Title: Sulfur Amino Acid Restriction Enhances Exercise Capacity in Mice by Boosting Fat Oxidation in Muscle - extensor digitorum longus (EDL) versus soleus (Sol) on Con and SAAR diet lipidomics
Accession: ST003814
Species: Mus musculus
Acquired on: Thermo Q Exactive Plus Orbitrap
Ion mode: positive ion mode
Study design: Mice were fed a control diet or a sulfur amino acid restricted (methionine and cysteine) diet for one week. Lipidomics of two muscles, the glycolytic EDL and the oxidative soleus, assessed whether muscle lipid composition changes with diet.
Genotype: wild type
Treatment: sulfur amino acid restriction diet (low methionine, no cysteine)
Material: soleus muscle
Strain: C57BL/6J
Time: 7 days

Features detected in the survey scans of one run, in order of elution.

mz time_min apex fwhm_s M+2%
599.502 20.18 6.2e5 7 -
770.761 20.18 4.4e5 15 -
976.830 20.20 2.5e6 25 -
825.527 20.20 6.4e5 6 -
829.725 20.20 5.8e5 6 -
580.638 20.20 4.2e5 11 -
589.518 20.20 3.8e5 10 -
700.622 20.20 3.8e5 6 -
851.579 20.23 1.4e6 11 -
867.819 20.23 5.5e5 8 -
832.774 20.23 4.0e5 10 -
555.888 20.23 3.8e5 15 -
892.832 20.25 1.6e6 8 -
849.998 20.25 1.6e6 7 -
922.842 20.25 1.4e6 8 -
549.487 20.25 6.3e5 11 -
855.738 20.27 1.2e6 11 -
851.566 20.27 1.1e6 11 -
833.758 20.27 9.0e5 10 38
964.850 20.27 6.8e5 8 -
714.617 20.27 5.9e5 10 -
666.598 20.27 4.0e5 14 -
313.273 20.30 5.1e5 10 -
877.633 20.32 1.5e6 11 -
984.874 20.32 1.2e6 10 -
918.828 20.32 9.1e5 10 -
990.867 20.32 4.3e5 10 -
730.652 20.32 3.9e5 15 -
941.827 20.34 1.8e6 14 -
875.974 20.34 1.5e6 15 -
881.753 20.37 1.4e6 14 -
877.621 20.37 1.3e6 10 -
948.858 20.37 1.2e6 17 -
265.252 20.37 4.7e5 24 -
742.669 20.39 2.9e6 10 14
339.288 20.41 5.0e5 20 -
691.621 20.44 1.4e6 8 -
901.946 20.44 1.3e6 10 -
860.779 20.44 3.8e5 8 -
690.617 20.46 1.8e6 11 -
974.873 20.46 1.4e6 14 -
885.790 20.46 1.1e6 11 35
944.842 20.46 8.5e5 10 -
904.688 20.48 1.0e6 11 -
923.745 20.48 5.4e5 6 -
576.506 20.48 4.6e5 14 -
967.842 20.51 1.5e6 14 -
901.961 20.51 1.1e6 7 -
958.842 20.51 6.4e5 11 -
563.611 20.51 6.0e5 13 -
601.518 20.53 1.7e6 11 -
945.867 20.53 1.3e6 18 -
808.774 20.53 1.1e6 10 -
629.549 20.53 8.9e5 11 -
882.790 20.55 2.3e6 11 -
907.769 20.55 1.6e6 14 22
580.638 20.55 8.8e5 11 -
998.910 20.58 2.5e6 10 -
964.831 20.58 1.6e6 8 -
940.831 20.58 1.3e6 21 -
791.703 20.58 1.1e6 10 -
832.774 20.58 1.1e6 10 -
933.787 20.58 1.1e6 10 -
591.534 20.58 7.0e5 11 -
762.805 20.58 5.6e5 22 -
818.868 20.58 3.8e5 18 -
834.790 20.62 3.4e6 10 18
858.790 20.62 1.5e6 10 -
577.627 20.62 1.2e6 14 -
924.858 20.65 4.7e5 8 -
908.862 20.67 2.5e6 8 24
551.503 20.67 2.2e6 10 -
594.654 20.67 1.7e6 11 -
884.805 20.67 1.5e6 10 -
934.820 20.67 1.2e6 11 -
894.848 20.67 7.5e5 11 26
857.755 20.67 6.6e5 8 -
853.600 20.67 4.3e5 7 -
910.817 20.69 1.5e6 15 27
692.633 20.69 5.9e5 8 -
578.630 20.69 5.5e5 14 -
950.873 20.71 9.4e5 11 -
920.843 20.71 7.8e5 10 -
883.770 20.74 1.5e6 13 23
879.648 20.74 9.0e5 8 -
934.842 20.74 5.6e5 7 -
861.791 20.76 4.9e5 8 -
992.884 20.76 3.8e5 10 -
877.979 20.78 5.9e5 11 -
976.888 20.81 9.6e5 14 27
887.804 20.81 3.6e5 11 -
960.858 20.83 5.9e5 10 -
970.860 20.83 5.7e5 10 -
911.793 20.83 4.9e5 13 -
906.698 20.83 4.5e5 11 -
603.534 20.85 2.1e6 14 -
631.565 20.85 1.1e6 13 -
903.964 20.85 8.2e5 13 -
